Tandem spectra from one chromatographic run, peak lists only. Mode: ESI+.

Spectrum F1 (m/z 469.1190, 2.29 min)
strong (>30%): 408.1303
medium (5-30%): 424.1299 409.1095 379.1465 356.1510 336.0964 327.1206 257.2052 233.1689 155.0661 141.0229
weak (<5%): 424.2321 401.2625 345.0660 307.0762 274.0287 213.1213 212.0495 202.0954 187.0718

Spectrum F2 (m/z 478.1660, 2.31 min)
strong (>30%): 214.1443
medium (5-30%): 478.1600 415.2034 392.1009 371.1323 349.0961 341.0536 310.1125 285.3437 266.0881 265.0796 253.1220 250.1043 207.0787 204.0946 198.1084 192.0754 189.0794 186.0807 181.0537 180.0861 158.0846 149.0700 142.0738 129.0575 127.0481 126.0602 71.0500

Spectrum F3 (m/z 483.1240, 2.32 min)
strong (>30%): 439.1963 431.1526 419.1911 351.1821 347.1026 343.0078 342.0654 338.9404 336.0854 332.1360 331.0934 329.0720 319.0795 299.0676 296.9025 296.1636 265.0712 265.0076 253.0529 233.0673 224.1054 221.0467 207.0030 184.1086 165.1400 135.0557 108.0497 69.0342

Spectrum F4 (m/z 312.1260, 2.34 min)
strong (>30%): 208.0303 180.0915 178.0980 160.0968
medium (5-30%): 282.1523 278.0331 266.1674 258.0853 241.0976 226.0931 194.0416 179.1021 170.1376 166.0690 166.0506 165.0616 161.0621 160.0843 148.0894 139.0403 136.0704 116.0696 112.0756 111.0533 107.0499 86.0577 71.0489 70.0623

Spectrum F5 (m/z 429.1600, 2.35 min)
strong (>30%): 267.1358
medium (5-30%): 284.0446 268.1393 257.1625 249.1254 204.1336 204.1216 203.1164
weak (<5%): 365.0275 280.1093 229.1459 118.0833 115.0890

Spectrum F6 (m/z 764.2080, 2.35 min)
strong (>30%): 764.1971 747.2435 574.0986 572.8118 483.1168 325.1180 127.0785
medium (5-30%): 744.4022 698.1943 638.2297 614.1712 601.1484 597.1485 555.2095 469.1041 381.0003 380.1594 339.0950 307.1096 278.1158 271.0455 261.0526 221.0507 185.0406

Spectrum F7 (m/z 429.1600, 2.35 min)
strong (>30%): 267.1386 203.1153
medium (5-30%): 354.1040 268.1470 267.1188 250.1267 249.1367 249.1226 214.0289 213.1277 148.0625 147.0503 132.1012 85.0315
weak (<5%): 412.1415 334.1379 204.1213

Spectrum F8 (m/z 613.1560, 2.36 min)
strong (>30%): 548.1671 547.6608 547.1611 507.1868 495.1942 474.0529 406.9981 321.0873 118.0818
medium (5-30%): 584.5921 578.3502 566.7554 547.6364 547.1382 493.2587 493.1191 481.1170 403.0883 395.0560 372.0861 344.0485 313.0572 289.0001 236.0890 200.1398 176.0647 157.0486 97.0276

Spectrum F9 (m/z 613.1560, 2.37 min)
strong (>30%): 567.1175 565.1412 561.2626 552.1156 550.1960 549.2213 548.1367 547.1655 538.2126 533.6646 480.1175 474.0397 349.0718 347.0234 337.1451 289.0783 273.1295 265.1314 249.0836 235.0190 229.0899 222.0279 215.0596 182.0815 145.0501 140.0769 96.0446 84.0767

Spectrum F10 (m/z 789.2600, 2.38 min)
strong (>30%): 789.2677
medium (5-30%): 236.0715
weak (<5%): 772.2052 771.3671 771.3386 762.9952 758.0459 747.2874 745.3778 730.1245 728.0244 725.0712 697.2236 677.1140 670.1244 667.1342 664.5745 600.8123 576.6947 561.9552 493.1161 459.3029 437.1277 430.0896 423.0537 375.1937 219.1369 169.0581

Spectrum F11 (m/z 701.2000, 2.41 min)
strong (>30%): 651.1406 643.1425 628.1837 610.2350 602.1856 602.1620 598.0669 569.1693 555.1886 550.8583 543.1638 527.0475 508.1558 461.7011 436.9666 409.6530 401.0256 393.1720 336.0775 309.1112 307.1300 288.1440 272.0587 189.1048 130.1185 103.0403

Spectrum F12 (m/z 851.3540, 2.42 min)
strong (>30%): 851.3479 648.2628
medium (5-30%): 834.3516 757.1360 728.0805 724.8990 709.0695 665.0159 649.2661 648.2897 631.2548 630.2620 532.2150 463.2035 459.1229 429.1927 402.1759 382.3795 324.0643 320.1558 320.1392 291.0756 191.1053 173.0922
weak (<5%): 600.9310 423.1661 295.0979 173.1054

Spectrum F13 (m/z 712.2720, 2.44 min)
strong (>30%): 406.2188 406.2045 373.1784 319.1718 138.0635
medium (5-30%): 694.3040 668.0366 625.7891 602.6609 566.2120 550.8959 543.1447 541.8519 495.1423 448.2078 413.1252 407.2205 391.0713 384.9481 370.0528 271.1718 244.1580 238.1263 204.0853 171.0448

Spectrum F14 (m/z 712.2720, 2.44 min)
strong (>30%): 623.9730 609.1013 406.2050 406.1016 374.1608 361.1015 217.9691
medium (5-30%): 697.2563 638.1316 594.2470 594.1659 566.1461 491.9539 491.2447 485.0967 438.2087 407.2191 407.1999 394.6589 393.0741 379.0618 333.0744 329.0877 328.1186 316.1757

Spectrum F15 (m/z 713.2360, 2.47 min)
strong (>30%): 601.1750 576.0365 521.8439 420.4795 302.1165 259.0851 247.1360 213.0291
medium (5-30%): 696.2596 639.5909 597.1935 446.1354 326.0785 138.0559 133.0459

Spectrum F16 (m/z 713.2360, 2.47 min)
strong (>30%): 697.2603 677.2170 647.1952 632.5923 592.1642 573.2268 559.1849 553.1462 553.1118 543.1396 530.0294 478.1209 472.2011 422.9707 314.9902 300.1601 215.0628 211.0689 136.0646 110.0316

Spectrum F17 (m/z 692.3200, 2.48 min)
strong (>30%): 680.2689 680.1954 675.2449 659.8427 650.2143 648.2858 640.5960 631.7318 630.2928 601.1993 583.6193 581.1643 574.0526 552.1404 545.7884 535.1069 534.9726 502.1758 433.1329 430.0334 383.1823 370.1140 252.9882 229.0946 228.0937 211.0832 177.0597 176.0570

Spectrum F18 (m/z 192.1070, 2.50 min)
strong (>30%): 174.1261 160.1160 160.1102 158.0991 144.0859 144.0811 133.0116 68.9848
medium (5-30%): 177.1207 159.1055 150.0382 149.0806 148.1111 147.1025 145.0835 143.0841 135.1102 133.1027 133.0248 131.0775 130.0644 122.0336 119.0642 111.0560 95.0554 91.0590 77.0415 66.0202

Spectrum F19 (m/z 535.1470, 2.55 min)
strong (>30%): 518.2117 492.1411 488.2588 436.3029 435.2315 421.0079 407.2343 394.1389 381.9532 373.1391 344.0754 321.9096 281.0513 235.1010 227.0318 215.0604 200.1013 174.0552 167.1201 127.0438 124.9995 120.0893
medium (5-30%): 518.0837 472.1125 463.1252 211.0446 140.0722 138.0520

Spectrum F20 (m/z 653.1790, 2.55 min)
strong (>30%): 620.1964 609.2364 595.1873 593.1653 514.7021 488.1277 466.2061 422.0109
medium (5-30%): 609.2568 604.7392 560.0524 532.0886 462.8889 449.1238 428.0343 421.2072 418.1308 413.1261 382.0394 368.0990 315.2077 241.0315 237.0091 210.1693 185.0652 140.0650

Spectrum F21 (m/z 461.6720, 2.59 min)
strong (>30%): 204.0854 173.0913 138.0542 128.0704 126.0616
medium (5-30%): 444.2018 427.1796 417.0625 352.2162 311.1310 302.1365 284.1267 262.1445 250.0761 244.1340 239.1063 184.0049 174.0982 173.1027 164.0679 147.0829 145.0957 144.0703 139.0638 129.1027 124.0359 109.0025 103.0637

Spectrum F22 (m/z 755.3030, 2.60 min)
strong (>30%): 431.2111
medium (5-30%): 755.2998 738.2212 735.2644 655.2287 650.2254 634.5464 616.0693 594.2712 593.2764 579.0551 575.2687 575.2130 566.2025 509.2371 478.0316 454.1431 432.2233 431.2553 413.2124 344.1515 332.1433 325.6988 320.0303 314.1263 213.0876 143.0285 134.1116

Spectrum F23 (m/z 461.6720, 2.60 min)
strong (>30%): 173.0925 138.0569
medium (5-30%): 416.0731 408.1152 312.0081 303.0583 302.1418 276.8545 262.1394 238.1214 227.1013 204.0824 199.1223 186.0745 173.1055 168.0687 144.0710 144.0613 139.0655 139.0549 128.0777 128.0681 126.0569 123.9481 120.0855 98.0617 96.0421 84.0403

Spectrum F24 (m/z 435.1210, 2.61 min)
strong (>30%): 417.2484 373.1541 373.1395 348.8551 292.1679 291.1111
medium (5-30%): 418.1977 418.1776 417.1859 375.1186 374.1548 374.1414 359.0360 345.2125 337.1233 326.1026 304.0182 275.1870 244.0282 242.1087 228.0833 222.0715 204.1247 136.0471 129.0562 127.0411 122.0862 120.0836

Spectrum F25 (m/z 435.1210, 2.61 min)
strong (>30%): 375.1310 373.1427 291.1054 85.0353
medium (5-30%): 418.1099 391.1602 379.1921 374.1756 374.1637 373.1629 333.1113 292.1696 289.1341 286.7884 280.1694 263.1822 259.1236 248.1694 243.9959 227.0888 215.9818 210.0575 203.0800 191.0490 168.0733 129.0571 108.0497 88.0223

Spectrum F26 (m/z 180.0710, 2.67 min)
strong (>30%): 120.0814
medium (5-30%): 138.0898 137.0080 135.0898 123.0745 121.0815 120.0507 106.0692 104.0549 93.0704 91.0590 77.0488 77.0367
weak (<5%): 115.0638 91.0511 69.0415 59.0104

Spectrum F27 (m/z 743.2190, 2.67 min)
strong (>30%): 743.2170
medium (5-30%): 728.7228 699.1890 670.3663 660.2913 649.0672 636.1673 518.1827 453.2074 451.0880 404.1547 397.1084 370.1650 367.1235 229.1546 110.0646
weak (<5%): 644.3385 512.5714 505.1900 494.5593 403.1886 402.1534 384.2393 337.1100 312.1494 223.1130 109.0694

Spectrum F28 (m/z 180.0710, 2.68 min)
strong (>30%): 120.0811
medium (5-30%): 138.0927 137.0062 124.0552 121.0799 120.0478 120.0422 106.0724 106.0647 103.0548 93.0726 93.0560 91.0577
weak (<5%): 162.0163 122.0668

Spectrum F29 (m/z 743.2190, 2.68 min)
strong (>30%): 743.2136
medium (5-30%): 699.3250 670.2202 621.2592 616.1542 609.7905 592.1544 580.1667 569.0793 555.0352 501.1978 500.7185 499.0528 484.1051 417.1213 403.1854 391.0594 380.1089 338.1429 282.1018 271.1534 261.0699 251.0546 189.0884 178.1209

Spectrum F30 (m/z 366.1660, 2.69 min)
strong (>30%): 348.1844 348.1508 345.0568 331.0352 319.1880 306.1435 305.1994 305.1233 289.1141 279.1253 260.1628 259.0781 233.1221 233.0965 206.1163 205.1135 203.1308 195.0510 189.0713 181.9891 171.9899 161.0725 156.0716 130.0706 121.0896 108.0443 97.0655 86.0710

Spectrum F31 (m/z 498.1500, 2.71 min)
strong (>30%): 480.0602 428.2102 427.2768 412.2316 398.9165 395.0644 370.1212 369.1370 369.1232 355.1140 347.0899 329.2110 323.1342 323.1217 305.0381 298.0849 278.0752 269.8798 261.0125 229.0770 213.1255 201.1302 179.0360 169.1047 148.0880 146.0668 130.0527
medium (5-30%): 390.1848

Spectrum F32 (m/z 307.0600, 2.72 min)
strong (>30%): 174.0555
medium (5-30%): 275.1099 263.1389 263.0347 262.1360 233.1313 230.0645 217.1489 217.1027 215.1389 210.0773 209.0786 204.1108 198.0948 183.0270 167.0597 160.1060 158.9784 152.0385 147.0856 147.0644 147.0464 140.0783 124.1008 123.0464 114.9564 101.0363 82.0706

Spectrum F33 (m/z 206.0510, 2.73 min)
strong (>30%): 173.0537 173.0442 145.0553 117.0600
medium (5-30%): 191.0579 190.1359 190.0570 189.0310 160.1172 146.0979 136.9650 132.0514 132.0457
weak (<5%): 151.0730 148.0322 122.0689 122.0386 94.0603 73.0017

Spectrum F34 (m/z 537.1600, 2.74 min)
strong (>30%): 520.3594 519.2714 478.1117 467.3064 390.0107 388.1658 381.0046 341.0810 327.1812 308.0601 301.0884 295.1370 287.1154 274.1732 265.1247 259.1353 256.1402 253.1200 245.0858 237.1464 232.1613 214.1407 171.0830 168.0693 158.0511 149.0442 124.9576 106.0326

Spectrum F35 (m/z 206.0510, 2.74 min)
strong (>30%): 191.0646 173.0499 173.0425 145.0582 117.0600 117.0541
medium (5-30%): 191.0537 190.0480 188.1102 165.0710 162.0599 161.0557 161.0411 147.0939 146.0970 145.0461 124.0340 123.0636 121.0283 120.9506 119.0836 112.0822 108.0436 105.0307 94.0728 93.0374 91.0536 58.0312

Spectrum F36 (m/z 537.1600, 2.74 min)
strong (>30%): 520.2399 519.2255 493.2032 489.5841 479.8448 455.0627 431.2028 420.2245 394.0591 380.8281 377.1163 371.1401 359.0844 356.1046 354.0893 336.9623 331.6664 328.1722 297.0025 269.1166 260.1027 251.0813 235.0870 214.1461 202.1149 199.1079 140.0666 125.0224

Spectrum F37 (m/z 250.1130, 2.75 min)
strong (>30%): 121.0903 120.0824
medium (5-30%): 232.1339 204.1372 134.9995 131.0526 122.0927 93.0645
weak (<5%): 145.0288 135.0886 119.0582 117.0360

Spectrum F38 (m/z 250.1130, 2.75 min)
strong (>30%): 121.0889 120.0809
medium (5-30%): 232.1383 232.1291 204.1415 190.1165 178.1274 145.0377 133.0384 122.0975 121.0676 117.0405 117.0332 108.0611
weak (<5%): 188.0682 178.0656 175.0803 162.0366 150.0621 145.0296 135.1048 100.9929 95.0622

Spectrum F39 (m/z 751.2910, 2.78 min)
strong (>30%): 751.2913 733.2988
medium (5-30%): 734.3214 734.2903 690.2939 585.0514 576.1924 572.1653 567.6663 541.1400 539.7777 516.0749 514.1443 475.1982 466.1853 462.0263 425.1533 400.1421 399.0676 392.1781 355.2064 338.0978 280.0415 210.0017 189.1006 187.0616 180.0827 138.0601

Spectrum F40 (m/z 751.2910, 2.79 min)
strong (>30%): 733.3060 733.2488 706.7093 705.0231 641.0802 630.2407 615.6625 590.2260 538.2525 444.0665 442.1182 431.3849 407.0586 344.0714 296.1949 214.1171 187.0559 103.0462 86.0936
medium (5-30%): 733.6436 708.1297 656.1238 536.0318 499.1228 376.1345 281.9872 246.9888 213.0771

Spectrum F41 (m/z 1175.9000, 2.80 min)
strong (>30%): 1171.2469 1170.7313 1170.0824 1169.7144 1167.7168 1164.3955 1059.3201 1036.4288 703.1860 636.6481
medium (5-30%): 1171.0385 1169.8488 1166.7578 1110.0210 1109.7155 1107.4993 1107.0267 1094.7124 1026.2078 1019.3373 996.5071 940.3535 835.1439 804.5818 589.0991 330.8658 305.0844 145.0492

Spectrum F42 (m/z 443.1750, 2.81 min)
strong (>30%): 281.1529 263.1410
medium (5-30%): 396.2773 351.1028 349.1803 346.1521 300.0964 283.1267 282.1504 264.1495 264.1408 250.0663 233.0680 217.1304 204.8696 203.0310 189.0497 187.1154 159.0790 108.0456
weak (<5%): 425.3253 400.2675 340.2410 290.0052 284.9312 284.0650 151.0694 112.0227

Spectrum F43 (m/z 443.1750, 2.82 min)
strong (>30%): 281.1511
medium (5-30%): 407.2226 375.0576 368.1173 284.0070 282.1586 263.1449 225.1258 217.1369 217.1262 184.0780 128.0751
weak (<5%): 425.2962 400.1602 381.0890 330.1449 260.0988 251.0755 233.0811 171.0643 164.0558 144.0702 130.0587 122.0605

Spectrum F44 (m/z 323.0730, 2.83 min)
strong (>30%): 277.1009 233.0680 189.0509 189.0403 145.0160
medium (5-30%): 305.1516 268.0729 265.1972 264.1409 245.0947 243.1852 234.0742 219.9434 211.9242 207.9760 202.0538 192.9787 190.0529 190.0351 187.1062 187.0542 168.1062 166.0381 158.0922 147.0951 135.0613 100.9893 83.0557

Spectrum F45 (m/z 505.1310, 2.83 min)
strong (>30%): 475.1736 446.1158 421.1829 409.8900 398.9975 384.0701 373.1211 347.1226 339.0618 335.0918 322.0952 314.0974 310.1763 310.0710 309.1532 293.1010 293.0753 248.1577 245.0814 234.0168 231.0871 229.0624 221.1172 220.0235 195.0261 180.0845 180.0687 166.0695

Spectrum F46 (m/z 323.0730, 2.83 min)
strong (>30%): 233.0719 189.0462 145.0220
medium (5-30%): 306.1395 292.1565 277.1053 277.0908 269.1344 234.0786 231.0571 221.1720 215.0539 209.0869 208.0979 195.1183 190.0451 174.0899 173.0728 173.0237 171.0330 162.0184 159.0636 138.0547 129.1006 125.0713 124.9947 123.0094 100.9909

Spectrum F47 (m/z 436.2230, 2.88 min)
strong (>30%): 348.0517 292.1682 280.1720 275.1388 265.0840 91.0412
medium (5-30%): 408.2812 408.2526 333.0900 297.0724 295.2576 293.1743 293.1600 292.1338 288.9284 281.1680 280.1566 279.0705 277.0842 249.9261 223.1564 205.0908 195.0371 165.0702 165.0606 156.0754 132.0694 86.0930

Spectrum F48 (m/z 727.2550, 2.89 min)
strong (>30%): 727.2576
medium (5-30%): 563.0976 516.1357
weak (<5%): 722.8661 681.3193 669.3264 666.2510 662.3182 604.7864 604.2488 598.2383 574.1989 545.9464 542.2100 538.1927 537.3646 504.1639 503.1562 448.1508 363.0532 362.1131 359.1096 325.0092 300.1268 295.1166 235.1094 196.0695 152.0368

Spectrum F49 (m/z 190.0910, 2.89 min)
strong (>30%): 162.0920 148.1184 147.1030
medium (5-30%): 188.1020 172.1161 172.0446 163.0968 149.0883 148.1090 146.0966 144.0793 144.0444 133.0159 132.0879 129.0627 121.0875 120.0801 119.0724 118.0663 106.0652 92.0526 82.0690
weak (<5%): 163.0886 146.0575 135.1078 103.0562

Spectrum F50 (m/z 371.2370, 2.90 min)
strong (>30%): 227.1780 114.0926
medium (5-30%): 354.0652 353.2842 336.1719 305.0880 277.1163 241.1579 229.0305 224.1302 222.0529 213.0948 212.1013 210.1519 206.1181 201.0919 173.0963 160.0609 159.0872 153.1083 137.0302 129.1032 117.0000 115.0978 112.0863 111.0729 108.0866 101.0309

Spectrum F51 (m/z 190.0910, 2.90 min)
strong (>30%): 162.0915 148.1114 147.1057 120.0855 119.0768
medium (5-30%): 190.0919 174.0569 172.1156 149.1189 146.0929 144.0842 144.0785 144.0414 134.0959 121.0818 120.0756 117.0757 116.0474 112.9609 94.0611 80.9481 79.0545
weak (<5%): 175.1390 149.1249 146.1005 146.0610 131.0888 106.9962

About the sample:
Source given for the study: cover crops
Study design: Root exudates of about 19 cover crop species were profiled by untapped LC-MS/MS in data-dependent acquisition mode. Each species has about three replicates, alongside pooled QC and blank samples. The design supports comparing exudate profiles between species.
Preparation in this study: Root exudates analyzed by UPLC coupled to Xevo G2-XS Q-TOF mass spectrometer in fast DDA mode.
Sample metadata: material: root exudate
Dataset: CoverCrop RootExudates LCMS/MS DDA
